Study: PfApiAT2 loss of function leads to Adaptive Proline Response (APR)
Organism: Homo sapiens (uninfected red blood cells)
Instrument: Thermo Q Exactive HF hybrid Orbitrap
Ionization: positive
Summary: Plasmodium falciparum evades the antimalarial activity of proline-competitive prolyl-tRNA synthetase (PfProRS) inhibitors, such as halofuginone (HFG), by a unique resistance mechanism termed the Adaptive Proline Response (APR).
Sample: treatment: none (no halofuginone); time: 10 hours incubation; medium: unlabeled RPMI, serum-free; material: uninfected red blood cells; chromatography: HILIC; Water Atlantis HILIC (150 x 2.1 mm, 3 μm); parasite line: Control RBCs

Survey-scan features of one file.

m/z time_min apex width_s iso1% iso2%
83.060 13.27 3.4e5 30 - -
296.045 13.28 2.8e5 42 - -
187.218 13.29 2.8e5 3 - -
212.074 13.30 3.2e5 158 - -
186.214 13.31 5.9e5 7 - -
104.107 13.32 3.8e5 3 - -
158.154 13.33 3.7e5 104 - -
159.969 13.33 3.7e5 67 - -
187.218 13.33 3.2e5 3 - -
118.086 13.33 1.3e6 5 - -
216.096 13.34 3.0e5 34 - -
107.070 13.36 4.4e5 83 - -
118.065 13.39 6.6e5 4 - -
187.218 13.40 2.9e5 3 - -
141.958 13.40 7.8e5 2 5 -
129.139 13.40 7.5e5 4 - -
186.213 13.42 5.6e5 6 - -
217.088 13.42 3.6e5 187 - -
102.128 13.43 1.3e6 3 - -
124.087 13.43 3.3e5 3 10 -
72.081 13.44 3.4e5 6 - -
131.162 13.45 5.9e5 8 - -
214.100 13.45 4.7e5 30 - -
102.128 13.46 1.2e6 1 - -
75.100 13.46 6.6e5 2 - -
107.070 13.46 3.8e5 14 - -
124.087 13.47 2.7e5 1 - -
187.218 13.47 2.8e5 6 - -
125.986 13.48 8.9e5 16 - -
72.081 13.48 3.2e5 2 - -
102.128 13.48 1.3e6 10 - -
186.215 13.48 5.7e5 7 - -
141.958 13.49 7.7e5 7 - -
129.139 13.50 7.2e5 5 - -
75.100 13.50 7.0e5 3 - -
186.213 13.50 5.8e5 11 - -
104.107 13.50 4.4e5 3 - -
124.087 13.52 2.8e5 7 - -
187.218 13.54 2.3e5 5 - -
797.315 13.56 2.3e5 2 - -
216.096 13.58 2.8e5 10 - -
228.195 13.59 2.3e5 51 - -
688.502 13.62 3.3e5 1 - -
758.548 13.62 2.9e5 3 - -
756.346 13.62 2.4e5 2 - -
722.098 13.62 2.6e5 2 - -
758.449 13.63 4.1e5 1 - -
758.348 13.63 3.2e5 2 - -
688.637 13.64 6.5e5 2 - -
721.477 13.64 7.0e5 1 - -
215.089 13.65 2.7e5 9 - -
756.500 13.65 2.5e5 3 - -
798.104 13.65 2.8e5 7 - -
798.262 13.66 3.3e5 7 79 -
631.169 13.66 2.5e5 1 - -
798.420 13.66 4.8e5 6 - -
719.331 13.66 2.9e5 2 - -
723.237 13.66 2.6e5 4 - -
722.477 13.66 3.1e5 4 - -
796.472 13.66 2.7e5 2 - -
758.900 13.66 2.4e5 1 - -
685.815 13.66 2.3e5 2 - -
722.285 13.67 3.9e5 3 42 -
756.496 13.67 3.7e5 3 - -
759.650 13.67 3.1e5 3 - -
758.649 13.67 2.7e5 5 61 -
798.156 13.68 5.5e5 2 - -
798.053 13.68 4.2e5 2 - -
798.525 13.68 3.6e5 3 - -
689.547 13.68 3.4e5 3 - -
723.382 13.68 3.4e5 2 - -
722.335 13.68 4.3e5 2 31 -
765.252 13.68 3.1e5 2 - -
658.915 13.68 2.8e5 2 - -
754.997 13.68 2.7e5 3 - -
799.947 13.68 2.3e5 2 - -
658.436 13.69 3.2e5 5 - -
755.797 13.69 2.8e5 2 - -
765.399 13.69 2.2e5 5 - -
765.502 13.70 2.5e5 2 - -
756.103 13.70 2.5e5 3 - -
758.197 13.70 2.5e5 3 - -
718.617 13.70 3.4e5 1 - -
796.736 13.70 3.3e5 2 - -
759.499 13.70 3.0e5 4 58 -
765.452 13.70 2.5e5 6 - -
796.209 13.70 4.7e5 1 - -
689.454 13.71 4.1e5 2 - -
765.302 13.71 3.4e5 5 - -
799.422 13.71 3.0e5 2 - -
718.335 13.71 2.4e5 2 - -
765.350 13.71 5.2e5 2 - -
757.798 13.71 3.6e5 1 63 -
793.417 13.71 3.5e5 4 - -
758.399 13.71 3.4e5 9 - -
756.249 13.71 3.2e5 4 - -
722.191 13.71 3.2e5 2 71 -
759.697 13.71 2.7e5 2 - -
757.847 13.71 2.3e5 2 - -
793.260 13.71 2.2e5 2 - -
